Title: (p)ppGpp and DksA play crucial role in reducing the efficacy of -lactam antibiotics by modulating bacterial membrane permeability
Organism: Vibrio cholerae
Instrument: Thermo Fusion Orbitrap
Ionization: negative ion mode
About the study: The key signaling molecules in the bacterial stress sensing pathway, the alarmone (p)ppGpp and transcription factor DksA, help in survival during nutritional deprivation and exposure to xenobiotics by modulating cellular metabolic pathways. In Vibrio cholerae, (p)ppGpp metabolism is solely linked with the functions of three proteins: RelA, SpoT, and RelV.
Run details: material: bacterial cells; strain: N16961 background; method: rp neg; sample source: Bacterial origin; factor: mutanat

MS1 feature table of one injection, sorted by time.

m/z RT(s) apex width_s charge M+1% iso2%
346.9945 549 5.4e4 23 - - -
452.9230 549 5.1e4 112 - - -
382.9948 549 3.8e4 53 - - -
180.9731 551 9.3e4 373 - - -
455.0136 551 8.8e4 48 1 14 -
305.0030 551 6.1e4 39 - - -
238.9318 551 5.9e4 140 - - -
294.9823 551 4.6e4 9 - - -
314.9886 552 2.3e5 9 - - -
274.9762 552 1.2e5 9 - - -
408.9917 552 1.1e5 39 - - -
440.9979 552 1.1e5 43 1 11 -
469.0292 552 6.3e4 45 - - -
360.9945 552 5.6e4 9 - - -
426.9824 552 4.3e4 39 - - -
313.1196 552 3.6e4 7 - - -
193.0870 554 7.3e5 7 - - -
451.0386 554 4.0e4 41 - - -
253.1447 556 4.7e5 7 - - -
207.1027 556 2.2e5 7 - - -
251.0926 556 2.1e5 7 - - -
298.9934 556 4.8e4 14 - - -
318.9824 556 4.5e4 37 - - -
322.9936 558 7.8e4 41 - - -
370.9949 558 5.8e4 57 - - -
325.0091 558 4.4e4 29 - - -
501.0355 558 4.1e4 45 - - -
515.0145 558 3.5e4 55 - - -
487.0198 560 8.6e4 41 - - -
379.0007 560 6.6e4 36 - - -
338.9886 560 6.3e4 39 - - -
324.9890 560 4.8e4 30 - - -
337.0092 560 4.7e4 36 - - -
500.9991 560 4.4e4 50 - - -
350.9886 560 4.2e4 59 - - -
417.0168 560 3.8e4 55 - - -
415.0010 560 3.7e4 52 - - -
449.0230 560 3.5e4 52 - - -
411.0069 560 3.5e4 45 - - -
468.9928 560 3.5e4 53 - - -
505.0105 561 1.0e5 41 1 13 -
473.0042 561 9.3e4 45 - - -
537.0167 561 7.8e4 41 - - -
342.9997 561 6.3e4 27 - - -
490.9949 561 6.3e4 45 - - -
519.0261 561 6.3e4 45 - - -
467.0135 561 5.1e4 46 - - -
435.0073 561 4.8e4 53 - - -
394.9762 561 4.4e4 14 - - -
483.0085 561 4.3e4 57 - - -
375.0060 561 3.9e4 34 - - -
533.0051 561 3.7e4 54 - - -
354.9998 563 7.1e4 34 - - -
458.9887 563 6.6e4 36 - - -
396.9912 563 5.5e4 36 - - -
334.9935 563 4.3e4 46 - - -
302.9874 563 4.3e4 53 - - -
388.9856 563 4.2e4 50 - - -
356.9955 563 3.9e4 27 - - -
420.9918 563 3.9e4 52 - - -
420.2506 567 7.2e6 7 - - -
438.2441 567 1.3e5 7 - - -
428.9973 568 3.4e4 43 - - -
432.9917 570 4.0e4 48 - - -
293.1760 572 1.9e6 7 1 18 -
361.1634 572 1.9e5 5 - - -
360.9904 574 5.6e4 14 - - -
601.0293 574 5.5e4 41 - - -
485.0042 574 5.0e4 46 - - -
452.9980 574 4.8e4 50 - - -
551.0323 574 4.6e4 48 - - -
392.9967 574 4.6e4 29 - - -
419.0122 574 3.8e4 36 - - -
464.9979 574 3.6e4 52 - - -
447.1345 576 5.1e5 5 - - -
523.0011 576 8.1e4 45 - - -
372.9905 576 7.8e4 23 - - -
619.0198 576 6.7e4 39 - - -
569.0230 576 5.5e4 48 - - -
517.0104 576 4.5e4 48 - - -
583.0387 576 4.3e4 45 - - -
499.0199 576 3.8e4 48 - - -
531.0261 576 3.5e4 46 - - -
508.9857 576 3.5e4 43 - - -
563.0321 576 3.4e4 46 - - -
399.0058 576 3.4e4 36 - - -
555.0074 577 7.0e4 45 - - -
340.9841 577 6.6e4 36 - - -
356.9793 577 3.9e4 41 - - -
416.9966 577 3.7e4 37 - - -
285.1263 579 2.1e5 5 - - -
587.0136 579 7.1e4 43 - - -
437.0030 579 4.6e4 32 - - -
540.9918 579 4.6e4 45 - - -
535.0013 579 4.0e4 48 - - -
549.0167 579 4.0e4 50 - - -
647.0146 579 3.4e4 39 - - -
497.0043 579 3.4e4 45 - - -
194.0823 581 1.3e6 5 - - -
605.0043 581 6.6e4 36 - - -
